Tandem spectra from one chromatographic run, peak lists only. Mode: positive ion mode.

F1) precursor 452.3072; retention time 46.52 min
ion at 149.1261, 10
ion at 152.9539, 14
ion at 184.0766, 18
ion at 228.1471, 22
ion at 327.0553, 13
ion at 337.2517, 19
ion at 347.1598, 17
ion at 351.2147, 20
ion at 371.1520, 23
ion at 382.2461, 21
ion at 382.4484, 14
ion at 383.1527, 21
ion at 385.1798, 21
ion at 387.1536, 12
ion at 387.2358, 22
ion at 387.2828, 27
ion at 409.3672, 19
ion at 411.3293, 17
ion at 413.2193, 15
ion at 413.2621, 27
ion at 413.3366, 18
ion at 414.3040, 33
ion at 421.7289, 27
ion at 427.2692, 16
ion at 449.3743, 18
ion at 450.3364, 27
ion at 450.7163, 11
ion at 452.3045, 100

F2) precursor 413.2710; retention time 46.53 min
ion at 150.1430, 14
ion at 168.1384, 15
ion at 171.0029, 13
ion at 204.1520, 22
ion at 221.0205, 13
ion at 227.0698, 15
ion at 229.9953, 15
ion at 266.2476, 14
ion at 271.1412, 8
ion at 301.1037, 13
ion at 301.1472, 28
ion at 325.9411, 10
ion at 343.1509, 17
ion at 371.1630, 92
ion at 372.1733, 23
ion at 373.1678, 14
ion at 373.7428, 9
ion at 375.1977, 13
ion at 375.3633, 16
ion at 377.3041, 16
ion at 391.1635, 16
ion at 393.3457, 12
ion at 406.1100, 20
ion at 410.3194, 11
ion at 411.2163, 15
ion at 411.3097, 26
ion at 411.3494, 19
ion at 413.2692, 100

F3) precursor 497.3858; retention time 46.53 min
ion at 137.8775, 19
ion at 138.0948, 26
ion at 142.9373, 26
ion at 144.9274, 17
ion at 158.9643, 69
ion at 215.0996, 18
ion at 216.1364, 18
ion at 226.8990, 16
ion at 226.9516, 100
ion at 226.9893, 22
ion at 227.9848, 25
ion at 239.2011, 22
ion at 294.9389, 18
ion at 362.9199, 56
ion at 394.3128, 18
ion at 398.7208, 22
ion at 431.3076, 21
ion at 432.2334, 22
ion at 433.3257, 21
ion at 439.3216, 22
ion at 453.1643, 22
ion at 453.3507, 33
ion at 470.2327, 28
ion at 471.4454, 18
ion at 472.4003, 21
ion at 477.3891, 20
ion at 481.2951, 20
ion at 497.3813, 55

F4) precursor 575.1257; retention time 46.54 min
ion at 135.0014, 23
ion at 186.1277, 27
ion at 237.2487, 30
ion at 241.1368, 27
ion at 265.0560, 27
ion at 269.2221, 23
ion at 286.9849, 23
ion at 298.2906, 23
ion at 355.2555, 24
ion at 371.1619, 100
ion at 371.2038, 24
ion at 372.1521, 22
ion at 437.1722, 20
ion at 439.1505, 64
ion at 440.9606, 27
ion at 451.2019, 23
ion at 475.4398, 21
ion at 507.1406, 61
ion at 507.3164, 25
ion at 507.3707, 30
ion at 514.0719, 26
ion at 538.1212, 21
ion at 540.8653, 25
ion at 551.6732, 31
ion at 572.9289, 35
ion at 573.3966, 23
ion at 573.4276, 35
ion at 573.4838, 41

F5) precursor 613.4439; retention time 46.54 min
ion at 121.1039, 63
ion at 142.9421, 54
ion at 147.1338, 61
ion at 158.9620, 64
ion at 161.1310, 59
ion at 211.1536, 62
ion at 217.0760, 51
ion at 227.9999, 68
ion at 228.0239, 57
ion at 243.2198, 74
ion at 248.0609, 62
ion at 331.1902, 58
ion at 333.2022, 58
ion at 334.2013, 75
ion at 339.1505, 100
ion at 339.1819, 54
ion at 340.1763, 61
ion at 349.2604, 53
ion at 361.6570, 62
ion at 431.9026, 54
ion at 475.1308, 96
ion at 476.3423, 54
ion at 479.3074, 53
ion at 544.2936, 64
ion at 546.1576, 57
ion at 573.4479, 58
ion at 595.3820, 56
ion at 610.4052, 57

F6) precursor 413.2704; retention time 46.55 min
ion at 95.0894, 18
ion at 138.0901, 13
ion at 148.9754, 12
ion at 163.1468, 14
ion at 189.0150, 15
ion at 199.1500, 9
ion at 216.1304, 13
ion at 239.1364, 14
ion at 287.1465, 10
ion at 299.7694, 12
ion at 301.1415, 14
ion at 303.1432, 13
ion at 322.8780, 11
ion at 329.2312, 12
ion at 333.3182, 10
ion at 342.1489, 13
ion at 343.1246, 11
ion at 345.8896, 9
ion at 370.2288, 9
ion at 370.8069, 9
ion at 371.1640, 53
ion at 372.1630, 11
ion at 373.1674, 10
ion at 389.1636, 9
ion at 411.2040, 8
ion at 411.2806, 11
ion at 411.3084, 16
ion at 413.2656, 100

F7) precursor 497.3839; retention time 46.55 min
ion at 90.9786, 11
ion at 148.0785, 10
ion at 158.9624, 21
ion at 167.1315, 8
ion at 171.0080, 11
ion at 184.9762, 12
ion at 202.1193, 10
ion at 218.1527, 9
ion at 226.9515, 100
ion at 227.9517, 18
ion at 228.1139, 9
ion at 231.1519, 9
ion at 270.3164, 9
ion at 338.2457, 10
ion at 358.7954, 13
ion at 362.9270, 16
ion at 373.2852, 9
ion at 413.1746, 10
ion at 431.2883, 11
ion at 431.3198, 10
ion at 435.2736, 8
ion at 439.3122, 9
ion at 440.3258, 10
ion at 453.4140, 13
ion at 474.7763, 10
ion at 475.4396, 9
ion at 495.3173, 14
ion at 495.3287, 11

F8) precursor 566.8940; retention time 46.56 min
ion at 105.0688, 20
ion at 117.8451, 19
ion at 131.0876, 28
ion at 135.0845, 21
ion at 135.1123, 24
ion at 137.0566, 24
ion at 156.9322, 26
ion at 158.9621, 33
ion at 170.1249, 21
ion at 173.1292, 20
ion at 174.1355, 23
ion at 195.1176, 21
ion at 199.1444, 26
ion at 208.1181, 21
ion at 209.1266, 25
ion at 226.9488, 100
ion at 279.2044, 22
ion at 293.1532, 23
ion at 293.3099, 21
ion at 317.2099, 20
ion at 329.2204, 19
ion at 362.9265, 84
ion at 369.2803, 19
ion at 413.3605, 20
ion at 430.9117, 43
ion at 499.3556, 19
ion at 519.3659, 19
ion at 540.3610, 22

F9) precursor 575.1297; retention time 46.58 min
ion at 164.9297, 15
ion at 171.1144, 19
ion at 197.9809, 14
ion at 212.0471, 14
ion at 293.2310, 14
ion at 301.2065, 13
ion at 313.2649, 13
ion at 334.2370, 17
ion at 339.1602, 19
ion at 343.2235, 13
ion at 371.1630, 100
ion at 372.1655, 15
ion at 373.1629, 21
ion at 390.8598, 21
ion at 434.2917, 17
ion at 437.1940, 19
ion at 439.1536, 15
ion at 440.1456, 18
ion at 443.2012, 16
ion at 445.3938, 13
ion at 505.1539, 18
ion at 507.1254, 44
ion at 540.3785, 16
ion at 572.3845, 18
ion at 572.6897, 17
ion at 573.3102, 16
ion at 573.4039, 28
ion at 575.1260, 14

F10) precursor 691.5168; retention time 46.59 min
ion at 147.0997, 61
ion at 195.0061, 61
ion at 226.9495, 53
ion at 241.1363, 53
ion at 289.0906, 83
ion at 303.9709, 62
ion at 371.1718, 64
ion at 372.1749, 67
ion at 389.2336, 56
ion at 413.2022, 75
ion at 435.2854, 53
ion at 447.8990, 62
ion at 476.2762, 64
ion at 476.3196, 93
ion at 537.9216, 62
ion at 561.3893, 69
ion at 586.4075, 54
ion at 593.3829, 56
ion at 623.5385, 81
ion at 648.1930, 58
ion at 674.5079, 69
ion at 687.4262, 61
ion at 687.5909, 69
ion at 688.1356, 57
ion at 688.4608, 68
ion at 689.4790, 100
ion at 689.5465, 54
ion at 689.6077, 65

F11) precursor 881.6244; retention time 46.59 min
ion at 146.9815, 34
ion at 184.0735, 40
ion at 216.9173, 37
ion at 217.1117, 38
ion at 263.2406, 31
ion at 265.9656, 37
ion at 283.0230, 61
ion at 286.9903, 86
ion at 339.1512, 50
ion at 377.7748, 39
ion at 427.2148, 40
ion at 430.9020, 32
ion at 455.1428, 32
ion at 463.3201, 36
ion at 464.3157, 32
ion at 476.1503, 36
ion at 476.1851, 34
ion at 570.1746, 44
ion at 601.5211, 47
ion at 711.1169, 32
ion at 739.5186, 33
ion at 750.5773, 70
ion at 751.5886, 35
ion at 779.0798, 34
ion at 809.6381, 41
ion at 809.8615, 32
ion at 879.6044, 41
ion at 881.6143, 100

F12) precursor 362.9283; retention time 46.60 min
ion at 77.8776, 16
ion at 90.9766, 16
ion at 119.0835, 22
ion at 129.9879, 20
ion at 158.9638, 100
ion at 158.9872, 21
ion at 159.9542, 5
ion at 214.0102, 17
ion at 226.1777, 14
ion at 226.9522, 84
ion at 226.9891, 4
ion at 227.9670, 16
ion at 228.9501, 14
ion at 249.1493, 17
ion at 267.0013, 18
ion at 267.7265, 11
ion at 270.0258, 11
ion at 279.0951, 12
ion at 279.8100, 14
ion at 280.3492, 8
ion at 292.1771, 16
ion at 334.3071, 11
ion at 346.2120, 12
ion at 361.1317, 15
ion at 361.3586, 9

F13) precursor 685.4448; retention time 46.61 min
ion at 146.1152, 67
ion at 147.1146, 75
ion at 226.9554, 53
ion at 230.9376, 47
ion at 362.9255, 71
ion at 391.1953, 52
ion at 410.1445, 48
ion at 461.1682, 45
ion at 463.4433, 47
ion at 467.2103, 61
ion at 479.1816, 47
ion at 525.2850, 56
ion at 551.2347, 48
ion at 566.1039, 63
ion at 572.3488, 75
ion at 588.8344, 43
ion at 591.3419, 63
ion at 593.2684, 51
ion at 620.4253, 100
ion at 636.1290, 69
ion at 646.5705, 53
ion at 649.4261, 67
ion at 660.4357, 51
ion at 670.5950, 41
ion at 682.4520, 83
ion at 683.4446, 41
ion at 683.5708, 60
ion at 683.6476, 48

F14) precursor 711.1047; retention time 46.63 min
ion at 169.0426, 31
ion at 176.1047, 28
ion at 198.9772, 30
ion at 262.7095, 25
ion at 263.2643, 25
ion at 267.2031, 26
ion at 280.2629, 25
ion at 297.0386, 31
ion at 328.2294, 29
ion at 368.1812, 29
ion at 371.1278, 32
ion at 371.1626, 100
ion at 372.1724, 63
ion at 373.1631, 26
ion at 439.1315, 27
ion at 439.1590, 27
ion at 487.3188, 27
ion at 507.1271, 38
ion at 514.2758, 25
ion at 643.1132, 24
ion at 647.5626, 50
ion at 648.5045, 32
ion at 664.4548, 27
ion at 672.5008, 30
ion at 695.7244, 32
ion at 707.5625, 29
ion at 707.8217, 27
ion at 708.1234, 25

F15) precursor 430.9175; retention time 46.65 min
ion at 143.0303, 9
ion at 158.9611, 23
ion at 165.0121, 12
ion at 184.1281, 8
ion at 188.1087, 5
ion at 191.0278, 11
ion at 194.1219, 11
ion at 226.9541, 100
ion at 227.1121, 3
ion at 227.2830, 5
ion at 227.9522, 13
ion at 228.2105, 4
ion at 294.9450, 12
ion at 294.9819, 10
ion at 297.2237, 9
ion at 307.6659, 11
ion at 311.2978, 9
ion at 317.0618, 8
ion at 330.1781, 11
ion at 359.2258, 8
ion at 362.9269, 12
ion at 363.9230, 11
ion at 371.1486, 12
ion at 428.3188, 12
ion at 429.2908, 18
ion at 429.3196, 12
ion at 429.3485, 9
ion at 429.4020, 11

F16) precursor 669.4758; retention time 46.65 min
ion at 136.0760, 37
ion at 158.9667, 42
ion at 226.9545, 29
ion at 252.2704, 40
ion at 259.1112, 28
ion at 265.9592, 25
ion at 269.0240, 28
ion at 316.3751, 31
ion at 335.2694, 26
ion at 362.9258, 25
ion at 371.1601, 26
ion at 387.2192, 28
ion at 388.2154, 29
ion at 401.9376, 25
ion at 430.8953, 49
ion at 463.2082, 26
ion at 469.9531, 26
ion at 489.3140, 37
ion at 566.8901, 28
ion at 575.1122, 26
ion at 607.4304, 26
ion at 623.4564, 26
ion at 665.1521, 26
ion at 666.4589, 26
ion at 666.5051, 38
ion at 667.4110, 25
ion at 667.4622, 97
ion at 669.4681, 100

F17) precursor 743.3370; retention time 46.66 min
ion at 92.0518, 18
ion at 179.2116, 18
ion at 226.9503, 29
ion at 228.9502, 19
ion at 255.1533, 19
ion at 286.9901, 100
ion at 287.9869, 18
ion at 307.0069, 18
ion at 371.1649, 19
ion at 380.8985, 19
ion at 402.0565, 24
ion at 407.1658, 21
ion at 433.2353, 20
ion at 462.0487, 22
ion at 469.9129, 22
ion at 481.8894, 18
ion at 498.8856, 18
ion at 535.4263, 20
ion at 543.3529, 18
ion at 582.2652, 18
ion at 611.1174, 18
ion at 707.4777, 19
ion at 739.5862, 20
ion at 741.4928, 18
ion at 741.5452, 33
ion at 741.6610, 19
ion at 741.7026, 20
ion at 743.3284, 54

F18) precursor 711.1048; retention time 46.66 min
ion at 97.0703, 24
ion at 158.9723, 31
ion at 160.0334, 25
ion at 195.0065, 23
ion at 206.1378, 28
ion at 208.9516, 27
ion at 251.1375, 22
ion at 262.2550, 25
ion at 268.9550, 22
ion at 286.9820, 22
ion at 296.0110, 29
ion at 363.1418, 26
ion at 369.1435, 22
ion at 371.1711, 66
ion at 372.1609, 43
ion at 394.2304, 24
ion at 439.1502, 94
ion at 641.1506, 22
ion at 641.4805, 39
ion at 642.4888, 39
ion at 647.5569, 100
ion at 706.8112, 23
ion at 707.9697, 23
ion at 708.3396, 39
ion at 708.5255, 34
ion at 709.3358, 39
ion at 709.4739, 25
ion at 711.1124, 32

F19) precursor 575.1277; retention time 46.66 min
ion at 164.9201, 15
ion at 174.9426, 14
ion at 197.9761, 22
ion at 221.1007, 16
ion at 305.0688, 20
ion at 311.0206, 19
ion at 371.1667, 100
ion at 373.1498, 27
ion at 377.3511, 15
ion at 389.2781, 16
ion at 437.1828, 19
ion at 439.1477, 24
ion at 439.3131, 16
ion at 443.1944, 29
ion at 507.1341, 59
ion at 507.3943, 17
ion at 508.1378, 33
ion at 515.3813, 16
ion at 528.1840, 14
ion at 531.5352, 17
ion at 540.3574, 19
ion at 540.3898, 18
ion at 540.8476, 18
ion at 572.4771, 18
ion at 573.3318, 17
ion at 573.4191, 18
ion at 573.4803, 20
ion at 575.1225, 15

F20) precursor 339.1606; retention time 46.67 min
ion at 126.0544, 9
ion at 142.9397, 14
ion at 144.9372, 13
ion at 181.0697, 13
ion at 238.1138, 9
ion at 253.2507, 14
ion at 268.9616, 16
ion at 270.9878, 17
ion at 315.0252, 5
ion at 321.3082, 9
ion at 323.3185, 13
ion at 339.1574, 100

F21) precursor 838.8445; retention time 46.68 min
ion at 144.0001, 21
ion at 146.9821, 21
ion at 184.0778, 26
ion at 186.0738, 18
ion at 226.9515, 100
ion at 227.9596, 24
ion at 229.0887, 20
ion at 362.9254, 44
ion at 402.2880, 18
ion at 421.2396, 21
ion at 430.9134, 52
ion at 463.3024, 19
ion at 566.8781, 20
ion at 652.6038, 30
ion at 653.4601, 28
ion at 665.4857, 19
ion at 702.8673, 54
ion at 770.8541, 21
ion at 776.5843, 26
ion at 777.4681, 20
ion at 778.6078, 24
ion at 785.3575, 19
ion at 797.4152, 21
ion at 813.0261, 18
ion at 835.6719, 39
ion at 836.6477, 25
ion at 836.6887, 19
ion at 838.8480, 42

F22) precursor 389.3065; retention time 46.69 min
ion at 83.0111, 61
ion at 184.8927, 51
ion at 207.9208, 20
ion at 245.9326, 44
ion at 280.1663, 75
ion at 318.1785, 58
ion at 323.2148, 54
ion at 325.2239, 100
ion at 341.1938, 71
ion at 383.0618, 8
ion at 387.1314, 58
ion at 387.1855, 80
ion at 387.2325, 31
ion at 387.7101, 42

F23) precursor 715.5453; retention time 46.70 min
ion at 165.9229, 21
ion at 172.1364, 19
ion at 175.0373, 20
ion at 215.1407, 26
ion at 218.9088, 20
ion at 226.9501, 60
ion at 242.9225, 28
ion at 253.1651, 27
ion at 262.2505, 20
ion at 265.9722, 25
ion at 280.0564, 21
ion at 308.1824, 24
ion at 325.2130, 19
ion at 347.1836, 35
ion at 371.1615, 37
ion at 406.2068, 20
ion at 419.3026, 19
ion at 422.8289, 19
ion at 442.3113, 19
ion at 446.8933, 19
ion at 508.2180, 21
ion at 524.3102, 22
ion at 535.4952, 22
ion at 647.5574, 100
ion at 648.4504, 32
ion at 648.5641, 74
ion at 696.5694, 19
ion at 713.7221, 22

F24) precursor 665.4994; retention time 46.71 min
ion at 137.0592, 17
ion at 147.0206, 20
ion at 158.9658, 22
ion at 161.1287, 17
ion at 183.1497, 17
ion at 187.1524, 18
ion at 226.9554, 49
ion at 253.1683, 26
ion at 269.0182, 25
ion at 272.2300, 20
ion at 299.1676, 16
ion at 321.0193, 19
ion at 335.2097, 16
ion at 343.1740, 19
ion at 353.2195, 37
ion at 365.8948, 16
ion at 369.3384, 17
ion at 383.1570, 22
ion at 388.1762, 21
ion at 409.2711, 20
ion at 460.9122, 18
ion at 462.1727, 17
ion at 537.3240, 18
ion at 599.2891, 21
ion at 662.4105, 17
ion at 662.5038, 18
ion at 663.4775, 39
ion at 665.4986, 100

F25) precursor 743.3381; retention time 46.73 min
ion at 158.9686, 68
ion at 167.0084, 30
ion at 221.2160, 32
ion at 226.9553, 91
ion at 270.9713, 33
ion at 286.9931, 95
ion at 287.9966, 30
ion at 305.1765, 30
ion at 313.2696, 51
ion at 329.1777, 30
ion at 339.1781, 33
ion at 371.1600, 41
ion at 372.1724, 42
ion at 375.1790, 30
ion at 397.0908, 29
ion at 404.2889, 30
ion at 428.3929, 30
ion at 430.9051, 43
ion at 469.9438, 29
ion at 472.9242, 35
ion at 524.8478, 30
ion at 581.2562, 32
ion at 605.9001, 43
ion at 641.4680, 30
ion at 739.5150, 31
ion at 740.0460, 36
ion at 741.3676, 30
ion at 743.3367, 100

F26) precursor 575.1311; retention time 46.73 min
ion at 95.0876, 17
ion at 158.9648, 18
ion at 160.0499, 16
ion at 190.1656, 17
ion at 226.9517, 33
ion at 244.2667, 21
ion at 248.0393, 16
ion at 265.0443, 34
ion at 281.1892, 15
ion at 293.8830, 17
ion at 301.2085, 14
ion at 313.2590, 16
ion at 335.2498, 14
ion at 352.2073, 14
ion at 371.1646, 100
ion at 372.1703, 29
ion at 373.1750, 18
ion at 437.1771, 23
ion at 439.1490, 53
ion at 440.1485, 32
ion at 507.1397, 69
ion at 507.3695, 16
ion at 508.1351, 20
ion at 510.1523, 18
ion at 511.3165, 17
ion at 573.3488, 26
ion at 573.3939, 25
ion at 573.4390, 30

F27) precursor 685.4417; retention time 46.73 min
ion at 147.9990, 25
ion at 158.9649, 28
ion at 172.0582, 32
ion at 198.9736, 25
ion at 226.9463, 31
ion at 295.6963, 37
ion at 306.8605, 32
ion at 307.2125, 25
ion at 317.2105, 30
ion at 339.1468, 24
ion at 359.2936, 25
ion at 371.1517, 31
ion at 419.0746, 31
ion at 431.9116, 26
ion at 462.3010, 25
ion at 547.2543, 23
ion at 561.4023, 26
ion at 585.4034, 25
ion at 618.3962, 26
ion at 620.4207, 24
ion at 621.4367, 32
ion at 641.5637, 29
ion at 645.5629, 30
ion at 668.3773, 28
ion at 682.4600, 49
ion at 683.5179, 36
ion at 683.5926, 27
ion at 685.4381, 100

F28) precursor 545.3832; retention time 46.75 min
ion at 145.0903, 31
ion at 164.9328, 45
ion at 201.1339, 35
ion at 202.1252, 40
ion at 216.1352, 60
ion at 230.2369, 27
ion at 230.9376, 27
ion at 304.1313, 25
ion at 339.1541, 55
ion at 340.1582, 31
ion at 341.1567, 30
ion at 363.0013, 32
ion at 371.1657, 43
ion at 409.3272, 29
ion at 432.1882, 34
ion at 475.1356, 55
ion at 476.2211, 32
ion at 477.1244, 29
ion at 481.2867, 36
ion at 487.2173, 34
ion at 487.6871, 32
ion at 511.3206, 27
ion at 512.3286, 27
ion at 518.7141, 33
ion at 543.3821, 64
ion at 543.4803, 46
ion at 543.6817, 34
ion at 545.3774, 100

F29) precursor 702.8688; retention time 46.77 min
ion at 158.9647, 65
ion at 187.0026, 17
ion at 190.0420, 16
ion at 205.9178, 18
ion at 226.9545, 100
ion at 228.9566, 14
ion at 265.0159, 18
ion at 270.3134, 16
ion at 283.0196, 31
ion at 294.9373, 14
ion at 362.1112, 14
ion at 362.9271, 54
ion at 385.1800, 15
ion at 402.8462, 16
ion at 430.9191, 61
ion at 431.1113, 14
ion at 432.9202, 17
ion at 498.8965, 17
ion at 533.1133, 15
ion at 566.8917, 38
ion at 634.4393, 14
ion at 641.1450, 16
ion at 654.2703, 21
ion at 673.3428, 22
ion at 687.6627, 19
ion at 699.4663, 26
ion at 700.5181, 22
ion at 701.3641, 18

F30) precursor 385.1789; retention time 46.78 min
ion at 124.0879, 40
ion at 195.2484, 51
ion at 265.7709, 53
ion at 298.2426, 44
ion at 312.3828, 32
ion at 318.1390, 36
ion at 319.2575, 34
ion at 322.2461, 49
ion at 329.1882, 30
ion at 382.4089, 43
ion at 383.1606, 50
ion at 383.2190, 63
ion at 383.3125, 100
ion at 383.4059, 28

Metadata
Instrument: maXis
Study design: Mass spectrometry of mouse samples from a maternal immune stimulation model of autism. Samples cover feces, intestine, cecum, brain and serum, plus plant feed and control runs.
Sample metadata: run type: medium control; dose: 8 mg per 100 uL; material: plant feed
Project: Autism MIA mouse model 20140808
